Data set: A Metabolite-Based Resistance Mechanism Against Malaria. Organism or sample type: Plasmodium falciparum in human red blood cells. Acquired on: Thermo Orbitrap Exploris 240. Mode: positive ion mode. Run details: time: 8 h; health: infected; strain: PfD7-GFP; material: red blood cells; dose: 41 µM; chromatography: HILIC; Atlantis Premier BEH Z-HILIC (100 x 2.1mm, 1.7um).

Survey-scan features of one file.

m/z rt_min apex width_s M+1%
802.3134 17.20 1.5e5 26 -
894.0545 17.20 1.5e5 13 -
845.1638 17.20 1.4e5 5 -
757.7014 17.20 1.3e5 11 104
839.1095 17.20 1.3e5 18 -
888.4087 17.20 1.0e5 11 -
885.4646 17.20 1.0e5 5 -
886.5835 17.20 9.8e4 9 -
847.3848 17.20 9.3e4 21 -
93.4945 17.20 8.0e4 19 -
801.1540 17.20 7.1e4 8 -
352.2453 17.20 6.8e4 27 -
838.7208 17.22 2.8e5 13 -
840.8880 17.22 1.7e5 37 -
891.8799 17.22 1.7e5 11 65
846.9954 17.22 1.7e5 13 69
192.9759 17.22 1.3e5 49 -
802.7879 17.22 1.1e5 11 -
886.4674 17.22 9.8e4 6 -
838.2210 17.22 9.7e4 10 -
368.2192 17.22 6.4e4 6 -
841.7227 17.23 4.3e5 29 -
843.3314 17.23 2.1e5 15 -
794.8942 17.23 1.5e5 10 -
779.9731 17.23 1.3e5 18 -
802.3669 17.23 9.9e4 16 -
114.0548 17.23 7.5e4 30 -
93.4698 17.23 6.3e4 11 -
723.1445 17.25 2.2e5 16 101
894.5262 17.25 1.6e5 15 -
893.9962 17.25 1.3e5 20 -
893.8179 17.25 1.3e5 12 -
888.8789 17.25 1.0e5 16 -
794.0519 17.25 9.6e4 10 -
794.3647 17.25 9.3e4 11 -
793.8924 17.25 8.7e4 15 -
890.3508 17.26 2.0e5 9 -
887.4664 17.26 1.9e5 7 -
800.3135 17.26 1.6e5 13 -
800.8943 17.26 1.6e5 7 -
802.2605 17.26 1.4e5 29 -
846.7744 17.26 1.4e5 17 74
888.6445 17.26 1.4e5 12 -
892.8199 17.26 1.3e5 5 -
889.4685 17.26 1.2e5 12 -
848.9406 17.26 1.1e5 10 -
721.0962 17.26 1.1e5 7 -
795.3673 17.26 8.8e4 11 -
840.6109 17.28 2.5e5 11 -
838.9421 17.28 2.4e5 18 -
190.9791 17.28 2.1e5 56 -
795.9998 17.28 1.2e5 12 -
794.1043 17.28 1.2e5 20 -
847.6035 17.28 1.2e5 6 -
839.8882 17.28 1.1e5 9 -
795.3150 17.28 1.1e5 17 -
895.2292 17.28 1.1e5 10 -
758.4508 17.28 9.8e4 6 -
760.1985 17.28 8.4e4 6 -
762.2481 17.28 7.1e4 5 -
845.9954 17.28 6.9e4 9 -
88.5738 17.28 6.4e4 15 -
844.3301 17.29 2.3e5 25 -
799.7891 17.29 2.0e5 24 -
892.9392 17.29 1.7e5 10 -
799.9977 17.29 1.6e5 18 -
882.4656 17.29 1.6e5 9 -
838.6651 17.29 1.3e5 7 -
797.6846 17.29 1.3e5 7 -
850.1683 17.29 1.3e5 14 -
840.0539 17.29 1.1e5 7 -
850.2240 17.29 1.1e5 18 -
796.6846 17.29 1.1e5 7 -
845.7713 17.29 1.0e5 15 109
798.9466 17.29 9.2e4 11 -
889.9397 17.31 2.5e5 6 -
757.0006 17.31 1.9e5 26 -
800.1554 17.31 1.9e5 35 -
846.1638 17.31 1.3e5 11 62
714.5581 17.31 1.2e5 17 -
895.3507 17.31 1.1e5 11 -
759.8499 17.31 9.6e4 9 -
795.2625 17.31 6.8e4 10 -
798.2631 17.32 3.9e5 4 -
840.3323 17.32 3.2e5 21 -
844.4960 17.32 2.7e5 16 -
796.4211 17.32 2.6e5 11 -
889.6449 17.32 2.0e5 35 -
843.2760 17.32 1.7e5 13 -
893.8783 17.32 1.7e5 35 -
798.6316 17.32 1.7e5 8 -
891.4678 17.32 1.6e5 12 -
846.7190 17.32 1.6e5 6 85
837.2754 17.32 1.3e5 15 -
756.7503 17.32 1.2e5 6 -
839.3875 17.32 1.1e5 20 -
892.7028 17.32 1.1e5 5 -
794.5770 17.32 9.8e4 18 -
841.8336 17.34 2.3e5 19 -
798.9987 17.34 1.9e5 6 -
